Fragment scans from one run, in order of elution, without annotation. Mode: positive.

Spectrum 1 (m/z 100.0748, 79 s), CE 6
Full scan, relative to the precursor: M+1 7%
100.0748 100
100.1114 4
100.1238 1
100.1413 1

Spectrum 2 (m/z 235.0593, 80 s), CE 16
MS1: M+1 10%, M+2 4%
100.0751 5
102.0913 7
105.0343 4
109.0545 6
109.0982 3
118.0826 6
139.0865 10
151.0086 4
151.0781 2
151.1114 3
163.0362 11
164.0824 2
175.1086 3
176.1002 5
177.1243 7
179.0530 3
186.1845 2
187.1821 6
189.0921 2
189.1216 2
193.0257 3
205.0706 3
207.0570 3
209.1067 7
216.9912 3
218.1105 4
220.1214 5
235.0585 100

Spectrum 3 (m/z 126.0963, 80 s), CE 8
110.0570 100

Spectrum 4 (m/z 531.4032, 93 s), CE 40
102.0911 6
104.9988 100
109.1015 3
115.0191 8
119.0815 6
121.0989 3
123.0107 3
124.9972 3
128.1044 5
133.0870 6
135.0784 4
143.0161 2
147.0793 3
163.1090 2
165.0867 2
233.1912 6
256.2541 2
277.2084 3
277.2607 5
283.2533 5
284.2682 3
327.2035 3
345.1063 3
461.3460 2
529.4014 2

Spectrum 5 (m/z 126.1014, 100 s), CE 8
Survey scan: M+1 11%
124.6972 2
125.0003 3
125.0982 3
126.1015 100
126.2107 2

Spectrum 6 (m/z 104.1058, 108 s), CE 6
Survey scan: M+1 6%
103.0513 1
103.8632 2
104.1056 100

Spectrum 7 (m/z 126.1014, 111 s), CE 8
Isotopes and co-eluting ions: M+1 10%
100.9969 1
126.1014 100

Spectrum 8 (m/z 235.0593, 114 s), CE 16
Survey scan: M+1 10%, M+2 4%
102.0887 25
107.0850 13
110.0687 23
122.1049 17
122.9529 15
122.9764 1
134.1167 6
136.0756 5
150.1325 8
152.1319 14
160.1307 27
163.0960 4
164.0771 4
174.0646 6
177.0640 3
186.1830 17
191.1144 6
217.1036 19
217.1189 7
218.1925 3
219.1249 10
235.0581 100

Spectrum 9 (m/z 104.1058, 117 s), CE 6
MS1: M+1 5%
104.1057 100

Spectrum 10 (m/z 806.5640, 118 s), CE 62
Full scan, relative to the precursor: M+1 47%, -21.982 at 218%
104.1075 4
109.0986 5
121.0989 4
125.0007 12
140.1414 6
146.9794 34
147.1138 2
166.0623 9
176.9933 4
184.0714 100
189.1599 5
239.1504 2
243.0732 5
599.5242 2

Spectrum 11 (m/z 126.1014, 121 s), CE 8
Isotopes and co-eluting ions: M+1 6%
108.0864 2
124.0887 3
126.1013 100

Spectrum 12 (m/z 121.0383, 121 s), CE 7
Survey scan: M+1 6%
103.9521 1
105.0620 1
107.0729 2
121.0380 100

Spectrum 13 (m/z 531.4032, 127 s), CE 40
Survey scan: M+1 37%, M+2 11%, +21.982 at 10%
104.9989 100
105.0676 2
110.0971 4
113.0918 3
115.0184 4
115.0807 6
121.0644 3
125.0937 2
126.0777 2
133.0822 2
133.0983 2
134.0361 2
135.1189 3
143.0121 13
153.0181 2
169.0428 3
177.1243 4
185.1692 3
233.1857 3
271.1412 3
282.1642 3
402.1225 2
464.1329 2

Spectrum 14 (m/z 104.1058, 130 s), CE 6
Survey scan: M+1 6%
104.0122 2
104.1062 100

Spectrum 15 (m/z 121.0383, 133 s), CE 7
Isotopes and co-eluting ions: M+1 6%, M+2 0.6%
120.0545 3
120.0812 6
120.8997 1
121.0384 100
121.0759 2
121.1000 2

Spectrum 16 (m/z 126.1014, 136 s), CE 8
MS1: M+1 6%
101.0040 1
109.0739 1
124.0835 1
126.1012 100

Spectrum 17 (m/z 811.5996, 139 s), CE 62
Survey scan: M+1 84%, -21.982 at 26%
124.9981 19
146.9803 3
184.0717 100
185.0744 5

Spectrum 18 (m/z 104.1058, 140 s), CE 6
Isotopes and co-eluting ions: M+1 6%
103.0524 10
104.0152 4
104.0613 4
104.1055 100

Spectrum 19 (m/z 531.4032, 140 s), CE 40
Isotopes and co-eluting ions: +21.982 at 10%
101.0595 2
104.9992 100
107.0815 4
111.0898 5
114.1259 3
115.0222 2
119.0838 4
121.0260 2
126.0777 3
133.0620 3
133.0822 4
139.1071 3
143.0134 9
159.0069 2
159.1133 2
192.0958 3
216.1207 6
233.1857 3
238.0611 2
268.0765 3
274.1430 2
284.2588 3
319.1132 2
363.1806 3
400.1624 3
514.1774 2

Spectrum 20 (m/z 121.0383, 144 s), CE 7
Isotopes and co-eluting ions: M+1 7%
103.0523 1
103.9515 1
107.0749 1
121.0381 100

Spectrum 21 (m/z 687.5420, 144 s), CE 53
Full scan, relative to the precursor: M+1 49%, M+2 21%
101.0576 74
107.0850 45
109.0988 100
111.0417 90
113.0368 72
121.0376 46
123.1155 45
127.1095 51
128.1205 22
147.0255 42
150.0429 39
150.0984 43
150.1325 28
184.0695 73
189.1285 35
271.1554 25
275.1956 87
279.2059 30
284.2917 21
342.0078 21
384.9413 33
416.2753 30
419.1580 29
428.2194 24
433.0178 64
435.2097 22
494.1938 58
685.4306 50

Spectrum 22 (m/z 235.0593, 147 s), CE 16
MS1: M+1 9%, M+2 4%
116.0483 2
125.0202 8
129.0592 10
135.1026 7
159.0525 6
163.0607 2
176.1186 4
186.1828 6
189.0871 16
235.0582 100

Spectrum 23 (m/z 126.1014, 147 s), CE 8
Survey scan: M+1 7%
109.0727 2
126.1012 100

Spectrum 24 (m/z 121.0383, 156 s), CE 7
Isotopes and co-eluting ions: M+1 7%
120.0904 2
121.0381 100
121.0748 7
121.0981 5
121.1258 2
121.1335 1

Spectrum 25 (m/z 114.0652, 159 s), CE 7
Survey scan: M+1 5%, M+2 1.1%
113.1062 7
114.0649 100
114.1010 6
114.1239 1

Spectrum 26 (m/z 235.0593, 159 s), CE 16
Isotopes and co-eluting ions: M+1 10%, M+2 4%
102.0895 24
122.0783 14
132.9936 4
145.0303 5
150.0984 4
151.0728 3
158.0651 2
159.0433 2
161.0654 5
161.1184 13
163.0661 3
176.0785 7
178.1222 1
179.0204 9
193.0455 4
205.0573 6
207.0975 5
214.1048 5
217.0472 7
219.1146 3
219.1471 6
235.0571 100

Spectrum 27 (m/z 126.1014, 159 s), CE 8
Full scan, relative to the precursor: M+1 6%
100.0681 2
108.0424 3
109.0792 1
126.1013 100

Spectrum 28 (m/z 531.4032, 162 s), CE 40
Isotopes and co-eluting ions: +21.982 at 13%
104.9993 100
107.0845 5
114.0649 80
114.1275 4
115.0208 4
115.0674 13
119.0838 3
123.1119 4
128.1155 6
133.1002 5
135.0100 8
142.9367 4
143.0143 9
143.0827 4
144.0796 3
155.0775 4
164.9165 4
177.1271 5
189.0882 4
207.0971 4
233.1862 6
248.9788 4
284.2625 7
312.2896 5
435.2309 4
485.2485 4
496.1570 4
504.2845 3

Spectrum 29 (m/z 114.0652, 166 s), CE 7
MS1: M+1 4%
113.1062 4
114.0651 100
114.1019 2

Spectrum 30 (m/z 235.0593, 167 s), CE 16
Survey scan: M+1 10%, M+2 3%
102.0889 13
110.0606 5
110.0716 4
123.1159 6
134.1167 5
140.0370 9
145.0429 4
152.0160 7
152.0649 6
160.1297 10
164.1161 4
186.1828 7
189.0976 6
190.1527 9
193.0644 4
217.0522 7
235.0572 100

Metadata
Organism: Homo sapiens
Instrument: Agilent 6550 QTOF
Method: HILIC positive mode
Clinical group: unexplained infertility
Material: follicular fluid
Sample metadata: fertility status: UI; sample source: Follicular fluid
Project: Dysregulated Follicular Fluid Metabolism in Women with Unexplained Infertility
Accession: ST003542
